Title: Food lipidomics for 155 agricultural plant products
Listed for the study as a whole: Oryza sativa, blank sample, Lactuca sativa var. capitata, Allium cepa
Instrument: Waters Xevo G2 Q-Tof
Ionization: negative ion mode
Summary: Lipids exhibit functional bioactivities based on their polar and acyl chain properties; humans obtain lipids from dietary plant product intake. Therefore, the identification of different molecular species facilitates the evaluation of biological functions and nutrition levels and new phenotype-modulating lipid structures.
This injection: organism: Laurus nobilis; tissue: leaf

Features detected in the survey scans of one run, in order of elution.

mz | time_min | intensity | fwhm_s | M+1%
137.009 | 8.54 | 2.0e2 | 1 | -
299.206 | 8.54 | 7.5e2 | 2 | -
146.965 | 8.54 | 3.1e2 | 6 | -
756.441 | 8.54 | 2.9e2 | 2 | -
695.461 | 8.55 | 7.4e2 | 3 | -
148.052 | 8.55 | 3.5e2 | 2 | -
111.012 | 8.55 | 2.8e2 | 3 | -
187.940 | 8.55 | 2.6e2 | 4 | -
693.452 | 8.55 | 3.2e2 | 2 | -
134.035 | 8.55 | 2.0e2 | 4 | -
142.882 | 8.56 | 8.2e2 | 1 | -
694.456 | 8.56 | 3.3e2 | 2 | -
148.048 | 8.56 | 2.0e2 | 2 | -
756.465 | 8.57 | 2.3e2 | 3 | -
106.040 | 8.57 | 4.2e2 | 2 | -
182.837 | 8.57 | 2.1e2 | 3 | -
199.807 | 8.57 | 3.5e2 | 2 | -
697.477 | 8.57 | 2.0e2 | 2 | -
255.819 | 8.58 | 2.5e2 | 2 | -
319.228 | 8.58 | 1.9e2 | 2 | -
674.489 | 8.58 | 2.4e2 | 2 | -
101.937 | 8.58 | 1.9e2 | 2 | -
195.811 | 8.59 | 8.4e2 | 5 | -
257.820 | 8.59 | 2.3e2 | 1 | -
219.844 | 8.59 | 3.6e2 | 3 | -
221.845 | 8.60 | 3.8e2 | 2 | -
159.979 | 8.60 | 3.2e2 | 2 | -
121.042 | 8.60 | 2.7e2 | 3 | -
144.881 | 8.60 | 6.9e2 | 2 | -
199.803 | 8.60 | 4.0e2 | 2 | -
806.762 | 8.60 | 2.1e2 | 3 | -
219.850 | 8.60 | 4.6e2 | 3 | -
320.715 | 8.61 | 6.4e2 | 2 | -
324.716 | 8.61 | 2.3e2 | 2 | -
142.887 | 8.62 | 4.2e2 | 3 | -
670.464 | 8.62 | 2.4e2 | 2 | -
101.931 | 8.62 | 2.0e2 | 5 | -
146.881 | 8.62 | 1.9e2 | 2 | -
673.477 | 8.62 | 5.8e2 | 4 | -
696.471 | 8.63 | 3.5e2 | 2 | -
106.040 | 8.63 | 3.2e2 | 1 | -
101.936 | 8.63 | 2.4e2 | 2 | -
299.201 | 8.63 | 7.7e2 | 2 | -
322.715 | 8.63 | 6.2e2 | 3 | -
138.026 | 8.63 | 3.3e2 | 1 | -
694.459 | 8.63 | 2.8e2 | 3 | -
697.475 | 8.64 | 2.9e2 | 3 | -
187.942 | 8.65 | 3.0e2 | 2 | -
937.549 | 8.65 | 2.9e2 | 2 | -
221.844 | 8.65 | 4.4e2 | 4 | -
116.023 | 8.65 | 3.7e2 | 1 | -
159.978 | 8.65 | 3.3e2 | 4 | -
672.475 | 8.66 | 7.5e2 | 2 | -
674.487 | 8.66 | 2.9e2 | 3 | -
115.007 | 8.67 | 2.4e2 | 2 | -
322.719 | 8.67 | 5.0e2 | 2 | -
187.940 | 8.67 | 3.1e2 | 1 | -
734.453 | 8.67 | 1.9e2 | 3 | -
255.826 | 8.68 | 2.9e2 | 1 | -
162.892 | 8.68 | 1.9e2 | 3 | -
693.453 | 8.68 | 4.0e2 | 3 | -
142.881 | 8.69 | 5.1e2 | 3 | -
102.933 | 8.69 | 2.0e2 | 2 | -
669.448 | 8.70 | 7.9e2 | 4 | -
695.465 | 8.70 | 5.9e2 | 3 | -
199.807 | 8.71 | 3.9e2 | 3 | -
322.712 | 8.71 | 3.3e2 | 2 | -
179.858 | 8.71 | 2.8e2 | 2 | -
122.035 | 8.71 | 2.2e2 | 2 | -
136.054 | 8.71 | 2.1e2 | 3 | -
182.836 | 8.72 | 2.8e2 | 1 | -
123.054 | 8.72 | 2.2e2 | 2 | -
219.847 | 8.73 | 4.0e2 | 3 | -
322.717 | 8.74 | 5.4e2 | 4 | -
127.052 | 8.74 | 2.3e2 | 2 | -
670.449 | 8.75 | 3.4e2 | 3 | -
106.041 | 8.75 | 2.2e2 | 4 | -
698.501 | 8.76 | 6.7e2 | 2 | -
144.883 | 8.76 | 5.9e2 | 4 | -
133.012 | 8.76 | 2.1e2 | 5 | -
1045.884 | 8.76 | 3.3e2 | 2 | -
975.826 | 8.76 | 2.3e2 | 2 | -
1202.024 | 8.76 | 2.2e2 | 3 | -
288.750 | 8.77 | 1.9e2 | 4 | -
195.813 | 8.78 | 5.3e2 | 4 | -
1040.836 | 8.78 | 1.9e2 | 2 | -
255.825 | 8.78 | 2.6e2 | 2 | -
101.933 | 8.79 | 2.7e2 | 4 | -
106.041 | 8.79 | 4.9e2 | 2 | -
693.456 | 8.79 | 4.4e2 | 4 | -
111.006 | 8.79 | 2.0e2 | 4 | -
199.804 | 8.80 | 3.2e2 | 3 | -
121.039 | 8.80 | 2.9e2 | 2 | -
182.837 | 8.80 | 2.8e2 | 4 | -
134.037 | 8.80 | 2.1e2 | 2 | -
485.286 | 8.81 | 2.3e2 | 2 | -
226.903 | 8.81 | 2.0e2 | 3 | -
1012.811 | 8.81 | 2.5e2 | 2 | -
197.808 | 8.82 | 6.5e2 | 3 | -
187.940 | 8.82 | 3.6e2 | 3 | -
148.050 | 8.82 | 2.7e2 | 2 | -
243.953 | 8.82 | 1.9e2 | 2 | -
322.711 | 8.82 | 3.1e2 | 4 | -
1046.888 | 8.82 | 2.3e2 | 2 | -
694.455 | 8.83 | 2.8e2 | 3 | -
124.049 | 8.83 | 2.7e2 | 1 | -
324.710 | 8.83 | 2.2e2 | 2 | -
146.965 | 8.83 | 2.6e2 | 2 | -
136.050 | 8.83 | 2.5e2 | 1 | -
159.895 | 8.83 | 2.1e2 | 3 | -
1039.834 | 8.83 | 7.4e2 | 4 | 73
808.780 | 8.84 | 1.9e2 | 3 | -
430.631 | 8.84 | 1.9e2 | 3 | -
1051.864 | 8.84 | 4.4e2 | 4 | -
695.457 | 8.84 | 3.7e2 | 4 | -
199.808 | 8.84 | 2.9e2 | 2 | -
319.225 | 8.84 | 2.7e2 | 2 | -
977.839 | 8.84 | 2.6e2 | 3 | -
1068.853 | 8.84 | 2.0e2 | 2 | -
101.932 | 8.85 | 3.6e2 | 1 | -
670.471 | 8.85 | 3.7e2 | 2 | -
1077.877 | 8.85 | 2.4e2 | 2 | -
937.528 | 8.85 | 2.1e2 | 2 | -
693.448 | 8.85 | 3.5e2 | 3 | -
1041.832 | 8.86 | 4.5e2 | 2 | -
948.781 | 8.86 | 3.4e2 | 2 | -
673.480 | 8.87 | 5.5e2 | 5 | -
672.471 | 8.87 | 4.6e2 | 4 | -
695.478 | 8.87 | 4.4e2 | 1 | -
324.717 | 8.87 | 2.8e2 | 3 | -
1065.856 | 8.87 | 2.7e2 | 4 | -
122.034 | 8.88 | 4.2e2 | 1 | -
146.966 | 8.88 | 4.1e2 | 3 | -
160.841 | 8.88 | 1.9e2 | 2 | -
1075.869 | 8.88 | 5.5e2 | 6 | 102
195.810 | 8.89 | 6.2e2 | 8 | -
1066.852 | 8.89 | 3.8e2 | 2 | -
257.823 | 8.89 | 2.7e2 | 2 | -
670.443 | 8.89 | 3.6e2 | 3 | -
318.712 | 8.89 | 3.5e2 | 1 | -
699.498 | 8.90 | 4.3e2 | 1 | -
221.844 | 8.90 | 3.8e2 | 2 | -
300.206 | 8.90 | 3.6e2 | 5 | -
377.306 | 8.90 | 3.6e2 | 2 | -
1077.904 | 8.90 | 1.9e2 | 3 | -
107.027 | 8.90 | 1.9e2 | 2 | -
673.473 | 8.90 | 5.2e2 | 1 | -
101.937 | 8.90 | 2.0e2 | 2 | -
938.552 | 8.90 | 1.9e2 | 2 | -
191.022 | 8.91 | 4.3e2 | 3 | -
144.886 | 8.91 | 4.3e2 | 2 | -
122.032 | 8.91 | 2.8e2 | 2 | -
1039.858 | 8.91 | 2.6e2 | 3 | -
937.535 | 8.92 | 4.3e2 | 2 | -
106.040 | 8.92 | 3.2e2 | 3 | -
187.943 | 8.92 | 2.9e2 | 1 | -
199.804 | 8.92 | 4.8e2 | 3 | -
322.720 | 8.92 | 4.3e2 | 2 | -
150.067 | 8.92 | 2.2e2 | 2 | -
673.488 | 8.93 | 5.4e2 | 4 | -
136.052 | 8.93 | 4.1e2 | 3 | -
146.877 | 8.93 | 2.7e2 | 3 | -
697.489 | 8.93 | 3.9e2 | 2 | -
142.878 | 8.93 | 3.5e2 | 3 | -
195.813 | 8.93 | 6.2e2 | 2 | -
937.548 | 8.94 | 2.9e2 | 4 | -
159.975 | 8.96 | 5.9e2 | 2 | -
162.839 | 8.96 | 2.3e2 | 1 | -
123.058 | 8.96 | 2.3e2 | 4 | -
732.452 | 8.97 | 3.3e2 | 3 | -
221.838 | 8.97 | 2.7e2 | 4 | -
111.006 | 8.97 | 1.9e2 | 2 | -
318.725 | 8.97 | 3.6e2 | 3 | -
160.841 | 8.97 | 2.0e2 | 2 | -
191.017 | 8.98 | 2.6e2 | 2 | -
322.717 | 8.98 | 5.1e2 | 3 | -
148.052 | 8.98 | 3.2e2 | 2 | -
219.842 | 8.98 | 6.0e2 | 2 | -
146.882 | 8.99 | 1.9e2 | 1 | -
670.458 | 8.99 | 3.5e2 | 2 | -
670.465 | 9.00 | 5.0e2 | 2 | -
324.709 | 9.01 | 4.1e2 | 2 | -
694.460 | 9.01 | 2.8e2 | 2 | -
157.926 | 9.01 | 2.7e2 | 2 | -
320.715 | 9.01 | 4.6e2 | 2 | -
110.038 | 9.01 | 3.2e2 | 3 | -
300.204 | 9.01 | 2.6e2 | 4 | -
142.884 | 9.01 | 3.2e2 | 3 | -
696.475 | 9.01 | 1.9e2 | 2 | -
1031.828 | 9.02 | 4.2e2 | 2 | -
299.198 | 9.02 | 7.7e2 | 2 | -
672.468 | 9.02 | 2.8e2 | 2 | -
160.048 | 9.02 | 2.6e2 | 2 | -
693.461 | 9.04 | 3.2e2 | 3 | -
133.012 | 9.04 | 2.6e2 | 1 | -
673.482 | 9.04 | 5.0e2 | 3 | -
159.976 | 9.04 | 2.5e2 | 5 | -
107.025 | 9.04 | 2.5e2 | 3 | -
695.468 | 9.05 | 4.3e2 | 7 | -
146.962 | 9.05 | 2.0e2 | 3 | -
